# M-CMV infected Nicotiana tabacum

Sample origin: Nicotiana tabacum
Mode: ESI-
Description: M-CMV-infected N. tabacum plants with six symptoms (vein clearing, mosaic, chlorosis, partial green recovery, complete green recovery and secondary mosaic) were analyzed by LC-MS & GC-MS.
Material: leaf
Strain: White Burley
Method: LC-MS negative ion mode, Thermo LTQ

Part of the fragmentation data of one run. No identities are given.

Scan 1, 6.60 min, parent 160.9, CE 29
# Product m/z|abundance
58.8|165
70.8|23
72.9|330
82.7|47
84.7|72
86.8|76
88.7|200
96.9|113
98.8|126
99.8|27
100.9|890
102.7|53
112.9|236
114.9|172
116.8|999
128.8|46
129.9|75
130.8|799
132.0|72
132.8|812
143.0|311
161.0|278

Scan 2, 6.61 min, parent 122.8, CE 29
# Product m/z|abundance
58.8|39
59.8|70
77.7|46
91.0|16
93.0|13
94.0|17
103.8|101
104.7|80
122.9|999

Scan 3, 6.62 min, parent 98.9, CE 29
# Product m/z|abundance
54.7|37
98.7|999

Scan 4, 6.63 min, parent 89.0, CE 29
# Product m/z|abundance
88.8|999

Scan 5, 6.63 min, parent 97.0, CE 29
# Product m/z|abundance
52.7|30
96.9|999

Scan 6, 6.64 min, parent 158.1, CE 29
# Product m/z|abundance
96.9|9
112.9|19
113.9|5
138.8|15
158.0|999

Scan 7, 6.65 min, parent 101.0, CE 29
# Product m/z|abundance
70.9|1
72.9|11
81.7|19
100.8|999

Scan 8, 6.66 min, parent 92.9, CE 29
# Product m/z|abundance
60.7|11
72.9|5
73.9|4
92.8|999

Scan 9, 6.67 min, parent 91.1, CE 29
# Product m/z|abundance
73.0|2
76.9|1
88.9|10
90.7|999

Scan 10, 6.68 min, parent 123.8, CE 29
# Product m/z|abundance
61.8|999
79.1|174
79.7|659
103.8|71
104.8|105
105.9|29
123.8|309

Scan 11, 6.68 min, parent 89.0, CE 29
# Product m/z|abundance
59.0|1
70.9|2
88.8|999

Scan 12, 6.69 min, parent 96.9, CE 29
# Product m/z|abundance
52.7|29
96.7|999

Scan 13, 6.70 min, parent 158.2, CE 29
# Product m/z|abundance
97.0|9
110.9|5
111.9|5
112.9|16
114.9|8
138.9|17
141.0|6
158.1|999

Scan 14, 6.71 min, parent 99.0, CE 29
# Product m/z|abundance
54.7|42
69.9|1
98.8|999

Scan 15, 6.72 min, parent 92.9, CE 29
# Product m/z|abundance
59.8|13
72.1|3
72.9|18
73.8|15
92.8|999

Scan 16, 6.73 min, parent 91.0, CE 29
# Product m/z|abundance
59.0|1
90.7|999

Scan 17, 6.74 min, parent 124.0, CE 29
# Product m/z|abundance
61.7|999
79.1|202
79.8|590
91.8|31
92.6|39
103.8|64
104.9|114
105.9|46
123.9|260

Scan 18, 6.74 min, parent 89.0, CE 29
# Product m/z|abundance
88.0|92
88.8|999

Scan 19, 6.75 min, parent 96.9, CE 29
# Product m/z|abundance
52.7|24
96.7|999

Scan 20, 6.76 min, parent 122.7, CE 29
# Product m/z|abundance
59.8|27
85.0|20
91.0|13
93.8|36
103.8|41
104.8|88
106.1|22
122.8|999

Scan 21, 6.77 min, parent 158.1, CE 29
# Product m/z|abundance
112.8|19
139.0|17
140.8|5
158.1|999

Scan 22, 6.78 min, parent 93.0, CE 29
# Product m/z|abundance
91.7|135
92.8|999

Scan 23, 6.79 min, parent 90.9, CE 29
# Product m/z|abundance
70.9|2
89.1|29
90.7|999

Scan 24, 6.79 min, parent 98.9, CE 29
# Product m/z|abundance
54.7|37
98.8|999

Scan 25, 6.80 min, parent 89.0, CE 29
# Product m/z|abundance
87.9|66
88.9|999

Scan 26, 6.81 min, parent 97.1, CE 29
# Product m/z|abundance
52.7|32
96.7|999

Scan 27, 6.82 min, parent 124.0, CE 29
# Product m/z|abundance
59.8|22
61.7|999
79.6|820
91.0|25
103.8|49
104.8|99
123.9|221

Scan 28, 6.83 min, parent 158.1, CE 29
# Product m/z|abundance
96.9|12
112.9|30
138.9|10
158.1|999

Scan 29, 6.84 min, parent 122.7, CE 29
# Product m/z|abundance
60.0|26
61.9|11
77.7|49
93.8|35
103.9|27
104.9|47
122.9|999

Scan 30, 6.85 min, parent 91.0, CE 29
# Product m/z|abundance
60.9|2
72.0|1
76.9|1
88.7|13
90.8|999

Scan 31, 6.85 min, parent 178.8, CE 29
# Product m/z|abundance
86.8|26
88.9|49
118.9|61
133.8|44
134.7|999
143.0|49
160.2|24
161.0|194
179.0|20

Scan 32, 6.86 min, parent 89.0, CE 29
# Product m/z|abundance
88.7|999

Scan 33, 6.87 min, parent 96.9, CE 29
# Product m/z|abundance
52.7|23
96.7|999

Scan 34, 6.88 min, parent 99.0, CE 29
# Product m/z|abundance
54.6|42
98.8|999

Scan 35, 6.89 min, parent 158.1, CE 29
# Product m/z|abundance
96.9|6
113.0|21
114.0|6
138.9|20
139.9|7
141.0|5
158.0|999

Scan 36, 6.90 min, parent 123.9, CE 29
# Product m/z|abundance
59.8|24
61.6|999
79.6|762
91.9|22
103.7|51
104.9|100
105.9|25
123.9|330

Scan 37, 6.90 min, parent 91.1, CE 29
# Product m/z|abundance
61.0|81
89.0|999

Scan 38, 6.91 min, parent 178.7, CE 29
# Product m/z|abundance
88.8|47
106.8|23
118.7|34
130.8|27
134.8|999
142.9|62
150.0|20
160.9|213

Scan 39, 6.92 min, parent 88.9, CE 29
# Product m/z|abundance
87.9|103
88.8|999

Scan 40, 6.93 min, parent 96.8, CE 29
# Product m/z|abundance
52.7|26
96.7|999

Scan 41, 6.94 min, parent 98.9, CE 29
# Product m/z|abundance
54.7|35
98.7|999

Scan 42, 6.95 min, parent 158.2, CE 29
# Product m/z|abundance
97.0|7
111.0|7
112.9|23
113.9|6
129.0|9
139.0|16
141.0|7
158.0|999

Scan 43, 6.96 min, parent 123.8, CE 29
# Product m/z|abundance
59.7|27
61.8|999
79.1|117
79.7|610
104.8|88
105.9|34
123.9|289

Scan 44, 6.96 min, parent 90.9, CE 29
# Product m/z|abundance
88.9|14
90.8|999

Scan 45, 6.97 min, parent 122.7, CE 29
# Product m/z|abundance
58.6|42
77.0|8
77.7|77
78.9|22
94.0|57
103.8|61
104.9|86
122.8|999

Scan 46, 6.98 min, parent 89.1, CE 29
# Product m/z|abundance
71.0|1
88.7|999

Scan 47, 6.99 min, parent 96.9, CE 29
# Product m/z|abundance
52.6|29
96.8|999

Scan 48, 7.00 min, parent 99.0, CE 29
# Product m/z|abundance
54.7|37
98.6|999

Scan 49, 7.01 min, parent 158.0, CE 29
# Product m/z|abundance
110.9|5
112.9|24
113.8|6
139.0|16
141.0|6
158.0|999

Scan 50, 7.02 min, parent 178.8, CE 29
# Product m/z|abundance
88.7|65
118.8|39
134.7|999
143.0|66
161.0|254
178.7|22

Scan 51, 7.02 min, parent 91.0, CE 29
# Product m/z|abundance
88.8|13
90.8|999

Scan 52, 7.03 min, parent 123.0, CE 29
# Product m/z|abundance
58.9|38
59.9|30
61.8|34
77.6|37
79.9|53
92.1|14
93.0|17
93.8|29
103.2|32
104.0|28
104.8|85
105.7|42
122.8|999

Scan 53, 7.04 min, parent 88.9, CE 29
# Product m/z|abundance
71.0|1
88.7|999

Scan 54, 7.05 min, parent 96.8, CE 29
# Product m/z|abundance
52.7|30
96.6|999

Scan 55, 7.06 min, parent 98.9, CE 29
# Product m/z|abundance
54.7|30
98.7|999

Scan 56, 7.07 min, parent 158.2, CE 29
# Product m/z|abundance
96.9|8
111.9|7
112.9|12
128.9|10
138.9|21
158.1|999

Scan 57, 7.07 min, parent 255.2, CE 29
# Product m/z|abundance
88.9|26
155.1|28
157.0|165
187.9|14
192.5|24
193.2|64
195.4|19
198.2|19
207.4|31
210.2|33
211.2|259
226.3|23
233.7|43
237.1|619
238.1|147
239.2|33
241.1|33
242.9|166
244.9|95
247.3|215
250.4|85
255.2|999

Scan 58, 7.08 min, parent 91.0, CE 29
# Product m/z|abundance
88.7|21
90.9|999

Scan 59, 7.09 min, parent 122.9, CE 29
# Product m/z|abundance
59.9|35
77.8|59
92.9|11
93.9|39
94.9|12
103.9|101
105.0|117
123.0|999

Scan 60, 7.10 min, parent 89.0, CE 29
# Product m/z|abundance
70.9|1
88.7|999

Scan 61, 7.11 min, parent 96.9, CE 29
# Product m/z|abundance
52.7|32
96.7|999

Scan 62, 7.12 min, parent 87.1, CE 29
# Product m/z|abundance
86.0|169
86.8|999

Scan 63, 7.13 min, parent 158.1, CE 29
# Product m/z|abundance
96.9|5
112.9|27
114.1|5
116.1|5
128.9|10
139.1|15
158.1|999
